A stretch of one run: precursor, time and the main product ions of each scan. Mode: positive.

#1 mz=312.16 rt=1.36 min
108.987   13, 123.131   13, 153.097   16, 213.230   13, 215.147   32, 227.195   16, 238.055   18, 251.044   13, 252.106   20, 255.976   14, 266.027   45, 268.178   56, 269.215   16, 280.318   100, 281.227   13, 284.165   29, 294.205   97, 295.163   21

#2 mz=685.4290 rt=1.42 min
331.141   18, 419.316   21, 420.335   23, 558.207   35, 559.317   17, 597.268   32, 598.373   67, 599.484   29, 613.535   21, 629.281   25, 639.380   18, 640.445   17, 641.345   54, 663.123   19, 666.538   55, 667.345   100, 668.582   16, 675.919   19

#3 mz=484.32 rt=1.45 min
195.141   17, 227.142   24, 254.184   14, 329.183   67, 343.148   75, 371.207   25, 385.189   23, 410.150   15, 424.274   25, 427.264   17, 439.301   16, 440.161   16, 448.248   20, 451.253   38, 465.419   91, 466.297   100, 467.397   20, 474.739   18

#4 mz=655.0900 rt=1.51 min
474.126   11, 509.022   10, 510.168   28, 533.277   11, 534.176   75, 535.016   17, 556.490   12, 594.472   20, 595.326   13, 596.329   14, 597.355   25, 598.187   66, 609.171   11, 610.206   29, 622.433   25, 624.869   10, 636.322   100, 637.293   33

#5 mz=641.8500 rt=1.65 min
283.334   22, 375.243   14, 412.966   12, 515.321   15, 522.065   11, 523.211   15, 525.153   12, 555.352   25, 569.325   27, 581.158   25, 581.959   15, 583.142   14, 597.234   22, 605.168   23, 609.212   29, 611.687   18, 623.281   100, 624.186   34

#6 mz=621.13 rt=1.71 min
349.236   8, 376.268   8, 419.365   12, 437.186   7, 495.264   100, 500.413   13, 547.423   10, 556.156   7, 560.338   9, 561.190   8, 562.125   8, 563.172   10, 576.180   11, 577.196   11, 584.095   9, 588.330   18, 602.309   46, 603.270   41

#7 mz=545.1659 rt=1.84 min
323.257   13, 405.322   7, 406.385   16, 425.217   12, 457.286   10, 471.191   7, 472.367   100, 485.179   13, 487.423   10, 499.456   7, 501.163   16, 503.296   11, 507.263   18, 508.414   8, 509.295   10, 513.385   14, 527.262   58, 528.299   36

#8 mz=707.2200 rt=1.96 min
463.319   38, 464.305   31, 507.341   100, 548.371   17, 586.658   13, 587.510   35, 635.268   13, 660.485   14, 661.439   15, 662.309   18, 663.271   25, 664.457   14, 670.325   12, 671.220   13, 674.596   39, 675.474   44, 688.378   62, 689.206   33

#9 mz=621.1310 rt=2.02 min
349.347   8, 376.236   7, 419.242   10, 420.260   6, 463.306   8, 495.346   100, 500.361   9, 546.299   5, 547.326   12, 561.311   5, 563.361   7, 576.333   9, 577.308   10, 584.301   5, 588.339   15, 589.359   6, 602.282   34, 603.202   29

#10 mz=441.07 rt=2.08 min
230.071   24, 244.210   9, 315.203   23, 327.157   18, 328.174   10, 380.464   25, 381.325   100, 382.365   13, 384.136   15, 396.223   9, 405.130   9, 408.277   13, 409.196   11, 422.220   32, 423.187   50, 424.252   10, 431.451   10, 432.217   19

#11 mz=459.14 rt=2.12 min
158.030   5, 177.069   5, 309.123   4, 327.139   13, 353.123   4, 371.150   4, 380.329   5, 381.300   27, 382.290   5, 398.340   16, 399.277   100, 400.292   15, 414.184   4, 415.172   6, 440.218   25, 441.164   29, 442.250   6, 449.488   5

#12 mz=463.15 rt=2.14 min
183.154   15, 199.022   17, 241.038   24, 245.107   18, 282.107   25, 315.067   14, 337.129   98, 377.208   22, 403.190   14, 417.221   16, 419.220   25, 425.239   18, 426.303   26, 431.269   26, 444.229   63, 445.203   100, 446.153   49, 453.520   17

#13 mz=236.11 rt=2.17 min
110.029   15, 111.022   46, 138.158   10, 139.025   15, 163.079   60, 166.001   34, 167.049   72, 176.134   11, 180.164   23, 190.091   100, 204.138   9, 207.969   72, 209.032   12, 213.032   17, 214.046   9, 216.181   12, 219.145   25, 220.088   15

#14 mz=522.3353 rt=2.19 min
255.242   20, 364.270   15, 381.339   31, 419.293   13, 437.107   18, 447.282   51, 448.359   100, 461.282   13, 462.053   13, 463.304   29, 478.377   29, 479.320   26, 489.358   75, 494.407   15, 503.394   36, 504.285   65, 505.226   20, 512.997   30

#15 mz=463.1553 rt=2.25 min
199.029   16, 282.143   30, 297.192   12, 314.968   15, 329.193   13, 337.140   100, 377.185   20, 403.239   13, 417.189   13, 418.193   13, 419.195   28, 425.270   16, 426.280   25, 427.175   14, 431.219   26, 444.208   56, 445.176   93, 446.211   41

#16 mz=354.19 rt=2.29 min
174.062   14, 225.102   10, 241.045   14, 279.106   14, 280.076   14, 281.101   13, 282.118   19, 283.126   63, 307.166   18, 308.156   24, 309.221   19, 310.170   16, 321.193   17, 325.112   13, 335.205   73, 336.127   100, 337.171   11, 345.320   12

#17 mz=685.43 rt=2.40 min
297.209   21, 419.408   21, 430.084   32, 459.424   19, 597.208   22, 598.286   52, 611.302   20, 625.218   19, 639.285   23, 641.343   55, 649.352   30, 652.553   24, 653.410   49, 655.180   22, 666.656   90, 667.382   100, 668.431   17, 676.234   18

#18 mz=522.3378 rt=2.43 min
242.945   15, 255.280   15, 335.312   16, 381.277   32, 419.323   20, 420.272   18, 437.328   22, 447.256   28, 448.349   75, 462.464   13, 463.290   48, 464.276   16, 477.343   14, 478.246   31, 479.223   33, 489.350   100, 503.467   41, 504.359   57

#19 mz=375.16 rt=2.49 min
249.030   37, 256.316   21, 261.236   21, 270.292   22, 285.121   37, 290.318   20, 291.216   26, 300.089   24, 315.068   20, 318.178   59, 319.173   22, 329.219   40, 331.141   62, 339.108   22, 345.254   27, 357.187   100, 358.265   31, 359.262   34

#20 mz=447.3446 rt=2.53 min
141.026   12, 148.925   100, 167.015   41, 282.131   17, 288.324   9, 303.179   10, 306.947   33, 347.118   9, 386.929   14, 401.232   9, 403.204   16, 411.156   13, 415.192   28, 428.215   28, 429.173   58, 430.330   40, 431.136   93, 438.446   12

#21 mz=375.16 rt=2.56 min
242.132   16, 246.097   14, 249.112   17, 256.194   15, 261.177   15, 291.211   21, 318.209   44, 319.141   21, 328.318   14, 329.161   16, 331.225   54, 343.176   15, 347.257   16, 356.235   50, 357.130   100, 358.204   34, 359.340   35, 360.377   15

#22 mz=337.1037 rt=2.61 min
175.092   10, 194.092   32, 206.037   29, 220.110   24, 254.259   19, 264.148   10, 273.081   18, 277.179   30, 291.241   34, 293.187   10, 301.101   25, 303.865   12, 305.103   34, 307.337   12, 318.341   56, 319.129   100, 320.253   18, 327.924   30

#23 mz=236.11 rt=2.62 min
108.997   7, 109.973   12, 138.045   11, 161.015   11, 161.904   17, 165.983   18, 166.987   36, 174.167   10, 180.208   11, 190.108   100, 191.077   7, 191.975   10, 193.991   12, 208.092   49, 218.032   91, 219.054   17, 219.901   17, 232.059   9

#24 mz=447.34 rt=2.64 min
148.878   100, 166.938   39, 263.135   10, 282.104   22, 303.173   11, 307.106   28, 331.154   9, 343.015   12, 347.092   11, 375.159   9, 387.192   15, 403.164   15, 411.196   12, 415.223   34, 428.239   31, 429.177   75, 430.372   56, 431.009   82

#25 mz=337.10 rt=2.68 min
194.029   18, 206.080   24, 207.116   9, 208.173   12, 220.135   14, 247.228   11, 254.246   10, 257.142   10, 273.085   16, 277.126   35, 280.229   12, 291.133   41, 293.171   13, 301.237   15, 305.074   26, 318.295   50, 319.272   100, 320.165   16

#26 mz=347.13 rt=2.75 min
128.951   10, 147.015   6, 184.945   100, 203.084   9, 259.042   7, 260.158   7, 261.156   25, 273.002   6, 287.192   15, 301.228   8, 303.092   23, 310.890   12, 314.125   7, 315.117   7, 316.965   13, 328.224   20, 329.122   56, 330.293   12

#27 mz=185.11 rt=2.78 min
68.886   6, 69.919   12, 72.013   8, 110.888   22, 111.902   42, 123.023   39, 124.930   15, 128.966   12, 136.982   9, 139.049   18, 140.989   17, 142.981   7, 149.101   12, 152.922   49, 157.013   100, 167.047   97, 168.079   77, 175.987   8

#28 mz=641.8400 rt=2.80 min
283.243   32, 393.238   24, 463.179   14, 525.264   20, 553.411   16, 555.289   23, 567.301   21, 569.278   21, 581.381   20, 585.285   15, 595.268   39, 596.485   14, 597.268   69, 605.354   40, 609.330   41, 611.221   16, 623.209   100, 624.340   23

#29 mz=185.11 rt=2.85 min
69.901   9, 96.991   8, 110.963   25, 111.947   36, 123.062   35, 125.055   9, 137.072   9, 139.040   24, 141.012   37, 141.989   7, 143.966   8, 149.048   17, 153.003   53, 157.028   89, 167.055   100, 168.073   62, 170.012   9, 175.880   9

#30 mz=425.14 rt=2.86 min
215.167   4, 312.151   5, 341.286   8, 350.219   6, 351.204   23, 359.011   4, 365.156   10, 378.250   5, 379.196   4, 380.174   4, 381.161   4, 389.102   5, 392.217   5, 393.239   28, 406.314   24, 407.273   100, 408.267   13, 415.455   6

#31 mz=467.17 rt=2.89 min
245.068   96, 305.101   18, 376.385   14, 377.276   39, 393.211   26, 394.173   32, 407.157   12, 408.355   12, 420.334   14, 421.218   14, 422.257   43, 423.243   16, 434.193   14, 435.224   61, 448.163   50, 449.196   100, 450.274   30, 457.471   14

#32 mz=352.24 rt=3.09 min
158.037   5, 210.077   7, 212.082   4, 216.967   100, 232.069   5, 254.124   4, 278.162   14, 282.143   66, 284.220   4, 291.214   4, 305.217   13, 306.123   15, 308.163   8, 320.112   7, 333.336   13, 334.205   40, 335.245   13, 342.958   12

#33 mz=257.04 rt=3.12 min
87.908   100, 96.885   10, 101.924   60, 116.025   31, 129.987   15, 144.083   9, 158.042   12, 172.152   8, 186.073   10, 197.058   18, 200.127   13, 211.071   10, 213.142   7, 214.118   12, 225.041   12, 238.269   15, 239.073   59, 240.191   12

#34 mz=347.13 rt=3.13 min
128.979   16, 147.072   9, 185.017   100, 203.086   9, 242.078   9, 260.323   8, 261.127   19, 287.194   16, 301.064   14, 302.216   9, 303.119   30, 311.190   10, 315.087   12, 317.077   10, 328.319   29, 329.160   64, 330.235   13, 337.910   12

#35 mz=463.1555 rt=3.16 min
199.023   18, 215.125   16, 282.164   40, 333.092   16, 337.140   100, 338.254   17, 349.188   18, 375.182   18, 377.155   24, 419.192   46, 425.271   18, 427.292   16, 431.250   35, 432.315   16, 445.204   75, 446.166   85, 447.246   21, 454.966   19

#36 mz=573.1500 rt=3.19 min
233.136   30, 287.228   23, 331.193   38, 431.287   21, 432.264   22, 451.093   53, 453.166   39, 459.359   21, 485.351   20, 500.426   45, 513.150   27, 516.290   19, 528.267   20, 529.285   20, 540.385   28, 554.273   100, 555.234   97, 556.360   25

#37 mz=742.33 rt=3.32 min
415.332   7, 419.301   8, 459.225   100, 460.258   22, 463.270   25, 523.284   7, 600.457   13, 653.517   14, 655.356   7, 669.337   8, 683.418   10, 697.448   31, 698.330   89, 699.390   7, 709.385   35, 710.471   18, 723.350   64, 724.286   52

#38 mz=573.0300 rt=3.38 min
233.079   39, 287.227   38, 331.218   34, 415.279   26, 431.087   32, 432.118   24, 451.107   45, 453.115   42, 500.426   72, 512.559   23, 528.282   39, 529.287   25, 540.220   28, 541.288   29, 544.374   20, 554.298   92, 555.241   100, 556.272   23

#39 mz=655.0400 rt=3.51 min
311.276   14, 509.240   13, 510.143   20, 534.216   41, 595.311   31, 596.264   12, 597.373   16, 598.186   46, 599.271   12, 609.417   12, 610.288   26, 611.332   22, 618.301   12, 622.314   35, 623.314   17, 636.306   100, 637.287   62, 638.431   14

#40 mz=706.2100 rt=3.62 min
419.204   16, 420.210   9, 421.293   8, 463.194   100, 464.321   18, 507.271   12, 547.252   52, 563.346   40, 585.419   9, 591.248   9, 617.403   12, 631.314   11, 659.457   8, 661.242   22, 663.371   13, 673.477   18, 687.380   35, 688.301   16

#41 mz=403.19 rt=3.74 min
270.206   23, 271.220   14, 283.201   71, 287.168   14, 288.182   12, 290.275   11, 329.126   13, 331.138   12, 343.122   15, 357.163   17, 359.150   22, 367.200   19, 370.970   28, 384.198   36, 385.157   100, 386.176   25, 387.058   12, 388.032   14

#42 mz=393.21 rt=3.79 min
262.220   10, 281.218   19, 294.101   9, 303.261   8, 305.192   8, 309.205   10, 319.149   12, 331.150   11, 333.119   12, 347.128   20, 349.258   57, 355.976   21, 357.231   31, 361.161   27, 374.398   24, 375.152   100, 376.187   37, 384.067   16

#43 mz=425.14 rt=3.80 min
312.157   4, 341.181   7, 350.329   7, 351.229   20, 352.234   3, 359.093   3, 365.136   9, 378.357   5, 379.243   4, 380.216   4, 381.226   4, 389.249   4, 392.258   4, 393.226   25, 406.252   16, 407.277   100, 408.289   13, 415.423   6

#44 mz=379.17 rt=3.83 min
209.170   12, 210.047   19, 211.091   14, 254.277   16, 293.232   14, 294.138   59, 295.222   85, 302.235   14, 303.125   31, 304.162   100, 305.102   18, 332.219   16, 333.104   15, 334.283   12, 347.269   67, 349.322   19, 360.200   89, 361.133   65

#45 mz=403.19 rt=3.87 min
234.168   13, 270.222   35, 271.095   13, 283.227   100, 287.138   20, 288.159   13, 289.126   16, 331.161   17, 357.125   16, 359.182   21, 367.263   13, 375.001   21, 384.258   56, 385.194   93, 386.258   13, 386.948   36, 388.035   16, 393.817   13

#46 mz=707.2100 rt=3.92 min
419.190   9, 463.252   35, 464.227   28, 507.260   100, 547.316   10, 586.640   8, 587.435   19, 591.261   16, 618.452   7, 619.449   13, 632.382   7, 661.355   8, 662.365   11, 663.350   11, 674.413   11, 675.352   40, 688.342   28, 689.336   17

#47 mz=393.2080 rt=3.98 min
129.020   7, 261.038   10, 262.218   11, 281.166   21, 287.210   7, 294.169   7, 305.224   11, 309.165   15, 320.196   9, 331.124   9, 333.009   14, 347.178   8, 349.208   62, 355.783   23, 357.053   28, 361.169   36, 375.184   100, 376.308   51

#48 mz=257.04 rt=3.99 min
87.885   100, 101.899   50, 116.055   18, 129.978   10, 144.071   12, 158.128   8, 172.103   9, 182.970   7, 186.215   8, 196.108   7, 197.049   18, 200.073   11, 211.151   8, 214.141   8, 225.058   11, 238.238   16, 239.162   39, 240.148   12

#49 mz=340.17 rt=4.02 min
150.021   6, 178.005   11, 241.245   9, 243.138   7, 265.123   6, 266.085   6, 294.185   16, 295.337   6, 296.221   13, 304.246   48, 307.205   10, 308.133   8, 311.169   8, 312.127   7, 321.349   16, 322.241   100, 325.122   8, 330.873   9

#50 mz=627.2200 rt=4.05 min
331.238   8, 437.343   6, 438.267   10, 503.225   7, 513.493   5, 514.301   7, 537.270   8, 539.309   27, 551.301   7, 569.356   9, 582.228   12, 583.347   7, 591.222   100, 592.333   7, 594.363   13, 608.204   28, 609.213   21, 610.195   6

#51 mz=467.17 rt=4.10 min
245.002   100, 305.147   18, 376.392   12, 377.276   40, 393.212   22, 394.153   35, 407.089   15, 408.260   12, 420.247   13, 421.195   14, 422.214   51, 423.158   21, 434.231   12, 435.256   69, 448.222   42, 449.170   94, 450.265   30, 457.474   13

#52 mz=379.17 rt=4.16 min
209.183   14, 210.094   16, 211.124   19, 217.125   15, 254.099   20, 294.071   36, 295.234   90, 303.174   32, 304.117   73, 305.233   14, 307.181   11, 332.290   16, 333.184   11, 341.907   12, 347.190   100, 360.303   57, 361.152   75, 362.144   17

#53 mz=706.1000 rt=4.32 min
419.223   16, 420.186   12, 421.234   11, 437.231   8, 451.172   7, 463.253   100, 464.290   14, 503.229   8, 547.268   35, 563.294   24, 585.386   11, 617.258   19, 631.330   12, 661.258   20, 663.457   15, 673.358   20, 687.321   37, 688.277   11

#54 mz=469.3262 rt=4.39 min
170.938   6, 188.911   11, 319.109   2, 329.131   100, 330.111   19, 451.249   2

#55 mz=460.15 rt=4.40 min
132.912   26, 177.052   68, 221.024   25, 264.970   35, 309.152   72, 327.198   22, 328.178   25, 352.963   29, 371.163   54, 399.198   35, 400.268   79, 415.187   79, 423.185   21, 427.156   25, 441.165   100, 442.182   85, 443.176   23, 450.481   24

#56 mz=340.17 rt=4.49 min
176.944   6, 177.936   11, 227.094   5, 241.096   7, 243.243   5, 264.986   9, 266.058   9, 280.110   6, 283.032   7, 294.189   14, 304.344   41, 307.161   14, 308.202   7, 312.276   5, 321.197   16, 322.232   100, 323.084   6, 324.984   9

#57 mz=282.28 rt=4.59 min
122.966   4, 128.046   5, 135.083   5, 137.056   4, 149.010   7, 151.084   5, 163.083   6, 170.170   4, 177.145   4, 184.126   5, 191.132   5, 198.063   5, 226.208   5, 247.155   73, 250.204   28, 264.044   4, 265.168   100, 266.004   5

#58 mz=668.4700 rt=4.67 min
435.226   3, 507.352   3, 509.209   2, 551.274   4, 579.354   2, 593.356   4, 607.356   3, 609.319   3, 611.263   5, 621.289   3, 623.279   10, 624.386   4, 635.313   100, 636.362   19, 637.312   4, 649.295   11, 650.261   7, 651.317   5

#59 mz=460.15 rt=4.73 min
132.938   26, 177.050   71, 220.962   34, 265.068   33, 309.165   67, 327.132   19, 328.139   20, 353.105   25, 371.177   49, 398.657   17, 399.265   28, 400.302   73, 415.155   66, 416.316   19, 427.185   19, 441.162   100, 442.180   79, 443.206   22

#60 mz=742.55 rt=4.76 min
459.229   100, 460.197   31, 461.136   8, 463.254   19, 600.273   12, 654.389   8, 655.421   8, 668.493   6, 682.333   6, 683.362   6, 697.545   16, 698.371   71, 699.398   7, 709.407   9, 710.347   18, 723.500   13, 724.346   50, 725.286   15

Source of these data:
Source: Ralstonia solanacearum
Acquired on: LTQ FT
Strain: K60-1
Extract: butanol
Treatment: monoculture (grown alone)
Dataset: Peanut Pathogen Interactions
